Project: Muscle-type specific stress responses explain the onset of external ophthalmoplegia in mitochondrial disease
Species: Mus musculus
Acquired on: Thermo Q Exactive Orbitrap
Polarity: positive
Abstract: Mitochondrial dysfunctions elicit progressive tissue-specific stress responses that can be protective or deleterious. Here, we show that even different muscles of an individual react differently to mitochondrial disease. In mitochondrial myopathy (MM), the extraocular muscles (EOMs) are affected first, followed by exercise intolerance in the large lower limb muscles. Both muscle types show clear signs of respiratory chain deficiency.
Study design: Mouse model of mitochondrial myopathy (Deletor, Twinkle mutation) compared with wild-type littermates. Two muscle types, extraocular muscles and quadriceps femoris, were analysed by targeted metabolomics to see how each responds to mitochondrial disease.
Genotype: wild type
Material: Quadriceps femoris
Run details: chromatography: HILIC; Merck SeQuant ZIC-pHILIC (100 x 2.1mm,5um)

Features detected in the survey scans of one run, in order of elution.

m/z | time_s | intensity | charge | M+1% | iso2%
192.033 | 683 | 9.4e5 | - | - | -
550.234 | 683 | 2.0e5 | - | - | -
146.027 | 683 | 1.7e5 | - | - | -
422.036 | 683 | 1.6e5 | - | - | -
61.040 | 684 | 1.4e6 | - | - | -
335.074 | 684 | 1.0e6 | 1 | 9 | -
505.176 | 684 | 6.9e5 | - | - | -
545.008 | 684 | 2.9e5 | 1 | 20 | -
389.132 | 684 | 2.9e5 | - | - | -
326.116 | 684 | 1.6e5 | - | - | -
543.132 | 684 | 1.5e5 | - | - | -
276.155 | 685 | 4.0e5 | 1 | 15 | -
217.082 | 685 | 2.5e5 | - | - | -
300.984 | 685 | 1.6e5 | - | - | -
488.169 | 685 | 1.6e5 | - | - | -
58.021 | 685 | 1.6e5 | - | - | -
118.086 | 686 | 2.6e6 | - | - | -
90.055 | 686 | 1.8e6 | - | - | -
116.107 | 686 | 3.3e5 | - | - | -
357.934 | 686 | 1.7e5 | - | - | -
85.028 | 686 | 1.5e5 | - | - | -
603.153 | 688 | 2.4e6 | 1 | 22 | 6
58.022 | 688 | 5.3e5 | - | - | -
263.053 | 688 | 2.5e5 | - | - | -
511.107 | 688 | 2.3e5 | 1 | 22 | -
163.060 | 688 | 2.0e5 | - | - | -
360.140 | 688 | 1.4e5 | - | - | -
196.961 | 689 | 1.5e6 | - | - | -
325.113 | 689 | 9.9e5 | - | - | -
213.988 | 689 | 8.1e5 | - | - | -
98.984 | 689 | 7.4e5 | - | - | -
487.166 | 689 | 6.7e5 | - | - | -
342.139 | 689 | 3.8e5 | 1 | 17 | -
219.134 | 689 | 3.2e5 | - | - | -
414.884 | 689 | 2.6e5 | 1 | 16 | -
701.130 | 689 | 2.5e5 | 1 | 25 | -
145.049 | 689 | 2.2e5 | - | - | -
140.011 | 689 | 2.0e5 | - | - | -
506.180 | 689 | 1.7e5 | - | - | -
588.869 | 689 | 1.7e5 | - | - | -
703.872 | 689 | 1.6e5 | - | - | -
288.129 | 689 | 1.6e5 | - | - | -
134.081 | 690 | 2.4e6 | - | - | -
116.011 | 690 | 2.4e6 | - | - | -
147.076 | 690 | 2.2e6 | - | - | -
130.050 | 690 | 1.6e6 | 1 | 7 | -
204.123 | 690 | 5.6e5 | - | - | -
148.061 | 690 | 4.3e5 | - | - | -
212.103 | 690 | 3.0e5 | - | - | -
121.069 | 690 | 2.9e5 | - | - | -
91.058 | 690 | 2.3e5 | - | - | -
127.039 | 690 | 1.5e5 | - | - | -
507.918 | 691 | 8.4e5 | - | - | -
490.892 | 691 | 4.1e5 | - | - | -
605.895 | 691 | 3.5e5 | - | - | -
409.941 | 692 | 1.1e6 | - | - | -
311.964 | 692 | 1.0e6 | - | - | -
447.067 | 692 | 9.1e5 | 1 | 12 | -
392.915 | 692 | 7.6e5 | - | - | -
439.122 | 692 | 6.3e5 | 1 | 16 | -
294.938 | 692 | 5.8e5 | - | - | -
504.192 | 692 | 1.6e5 | - | - | -
302.064 | 693 | 2.2e5 | - | - | -
336.894 | 697 | 2.3e5 | - | - | -
358.172 | 697 | 1.5e5 | - | - | -
191.066 | 698 | 6.7e5 | 1 | 7 | -
243.027 | 698 | 2.4e5 | - | - | -
278.064 | 698 | 1.7e5 | - | - | -
171.005 | 699 | 4.6e5 | - | - | -
261.037 | 699 | 4.2e5 | 1 | 6 | -
190.119 | 699 | 2.3e5 | - | - | -
219.005 | 699 | 2.0e5 | - | - | -
273.037 | 699 | 1.7e5 | - | - | -
400.145 | 702 | 3.9e5 | 1 | 10 | -
427.095 | 702 | 2.6e5 | 1 | 14 | -
416.860 | 702 | 1.9e5 | - | - | -
118.086 | 704 | 2.2e6 | - | - | -
123.055 | 705 | 1.0e6 | - | - | -
281.600 | 705 | 5.4e5 | 2 | 19 | -
198.097 | 705 | 2.4e5 | - | - | -
218.125 | 705 | 1.8e5 | - | - | -
273.119 | 705 | 1.6e5 | - | - | -
619.257 | 705 | 1.4e5 | 1 | 31 | -
366.108 | 705 | 1.4e5 | - | - | -
291.130 | 707 | 7.0e5 | 1 | 10 | -
273.048 | 707 | 6.9e5 | 1 | 7 | -
359.085 | 707 | 3.0e5 | 1 | 13 | -
256.928 | 707 | 2.4e5 | - | - | -
176.962 | 707 | 1.9e5 | - | - | -
405.009 | 707 | 1.3e5 | - | - | -
584.089 | 708 | 1.9e5 | 1 | 17 | -
362.119 | 709 | 2.4e5 | 1 | 16 | -
431.177 | 711 | 1.9e5 | 1 | 17 | -
538.083 | 713 | 1.8e5 | 1 | 18 | -
83.060 | 714 | 2.5e6 | - | - | -
684.255 | 715 | 2.6e5 | 1 | 24 | -
233.077 | 715 | 1.4e5 | - | - | -
152.057 | 716 | 2.1e6 | 1 | 5 | -
462.042 | 716 | 6.0e5 | 1 | 14 | -
142.086 | 717 | 1.3e5 | - | - | -
248.088 | 718 | 1.9e5 | - | - | -
249.108 | 718 | 1.5e5 | - | - | -
83.060 | 721 | 2.2e6 | - | - | -
349.172 | 721 | 1.4e5 | 3 | 35 | -
243.144 | 722 | 7.5e5 | - | - | -
277.103 | 722 | 1.6e5 | - | - | -
243.027 | 722 | 1.5e5 | - | - | -
225.016 | 722 | 1.4e5 | - | - | -
566.078 | 723 | 1.4e5 | - | - | -
278.064 | 724 | 4.6e5 | 1 | 7 | -
104.071 | 726 | 1.4e6 | - | - | -
261.037 | 726 | 5.6e5 | 1 | 7 | -
203.007 | 726 | 3.7e5 | - | - | -
243.650 | 726 | 2.3e5 | - | - | -
288.048 | 726 | 1.8e5 | - | - | -
218.984 | 726 | 1.4e5 | - | - | -
263.087 | 727 | 4.6e5 | 1 | 13 | -
269.117 | 727 | 3.1e5 | - | - | -
262.139 | 727 | 2.9e5 | - | - | -
287.087 | 727 | 2.7e5 | 1 | 12 | -
148.060 | 728 | 1.7e6 | 1 | 4 | -
83.060 | 729 | 2.5e6 | - | - | -
428.037 | 729 | 6.5e5 | 1 | 13 | -
343.054 | 729 | 1.6e5 | - | - | -
76.076 | 729 | 1.3e5 | - | - | -
613.159 | 730 | 1.3e6 | 1 | 27 | 9
307.083 | 730 | 7.6e5 | - | - | -
132.102 | 733 | 4.8e5 | - | - | -
122.096 | 733 | 1.3e5 | - | - | -
123.055 | 734 | 1.3e6 | - | - | -
61.040 | 734 | 1.2e6 | - | - | -
82.053 | 734 | 7.6e5 | - | - | -
81.045 | 734 | 4.2e5 | - | - | -
249.072 | 734 | 3.0e5 | - | - | -
89.071 | 734 | 2.5e5 | - | - | -
307.585 | 734 | 1.6e5 | - | - | -
667.083 | 734 | 1.6e5 | - | - | -
212.087 | 735 | 2.3e5 | - | - | -
144.982 | 735 | 2.0e5 | - | - | -
212.106 | 735 | 1.6e5 | - | - | -
147.076 | 736 | 2.9e6 | - | - | -
227.113 | 736 | 2.8e6 | 1 | 10 | -
121.068 | 736 | 1.9e6 | - | - | -
130.050 | 736 | 1.7e6 | - | - | -
91.058 | 736 | 1.3e6 | - | - | -
210.087 | 736 | 1.0e6 | - | - | -
88.076 | 736 | 7.5e5 | - | - | -
87.055 | 736 | 7.4e5 | - | - | -
84.044 | 736 | 7.2e5 | - | - | -
59.049 | 736 | 7.1e5 | - | - | -
72.081 | 736 | 6.9e5 | - | - | -
110.071 | 736 | 6.2e5 | - | - | -
70.065 | 736 | 6.1e5 | - | - | -
97.028 | 736 | 5.2e5 | - | - | -
60.081 | 736 | 5.2e5 | - | - | -
204.123 | 736 | 5.1e5 | - | - | -
89.059 | 736 | 5.0e5 | - | - | -
106.086 | 736 | 4.1e5 | - | - | -
138.049 | 736 | 3.4e5 | - | - | -
98.984 | 736 | 3.2e5 | - | - | -
58.065 | 736 | 3.0e5 | - | - | -
229.154 | 736 | 3.0e5 | - | - | -
87.044 | 736 | 2.9e5 | - | - | -
86.096 | 736 | 2.8e5 | - | - | -
60.045 | 736 | 2.6e5 | - | - | -
212.103 | 736 | 2.3e5 | - | - | -
387.009 | 736 | 2.3e5 | - | - | -
159.076 | 736 | 2.0e5 | - | - | -
111.092 | 736 | 1.8e5 | - | - | -
72.044 | 736 | 1.7e5 | - | - | -
82.014 | 736 | 1.6e5 | - | - | -
115.050 | 736 | 1.5e5 | - | - | -
114.061 | 736 | 1.4e5 | - | - | -
82.065 | 736 | 1.4e5 | - | - | -
88.039 | 736 | 1.4e5 | - | - | -
138.042 | 736 | 1.3e5 | - | - | -
176.158 | 737 | 2.3e5 | - | - | -
291.082 | 737 | 1.8e5 | - | - | -
205.155 | 739 | 3.1e5 | - | - | -
336.140 | 739 | 1.4e5 | - | - | -
132.138 | 741 | 1.2e6 | 1 | 10 | -
61.040 | 742 | 1.2e6 | - | - | -
277.103 | 742 | 9.9e5 | 1 | 13 | -
259.092 | 742 | 3.6e5 | 1 | 12 | -
238.038 | 742 | 3.0e5 | - | - | -
176.171 | 743 | 1.7e5 | - | - | -
176.173 | 746 | 2.2e5 | - | - | -
299.171 | 747 | 3.8e5 | 1 | 14 | -
366.108 | 747 | 1.7e5 | 1 | 20 | -
263.087 | 748 | 3.9e5 | - | - | -
245.077 | 748 | 1.4e5 | - | - | -
118.086 | 750 | 2.9e6 | - | - | -
104.071 | 750 | 2.1e6 | - | - | -
308.020 | 752 | 4.3e5 | 1 | 8 | 5
255.145 | 754 | 2.0e6 | 1 | 11 | -
188.116 | 754 | 1.1e6 | 2 | 16 | -
249.072 | 754 | 1.0e6 | 1 | 11 | -
222.112 | 754 | 6.5e5 | - | - | -
225.131 | 754 | 2.7e5 | - | - | -
375.224 | 754 | 2.5e5 | 1 | 15 | -
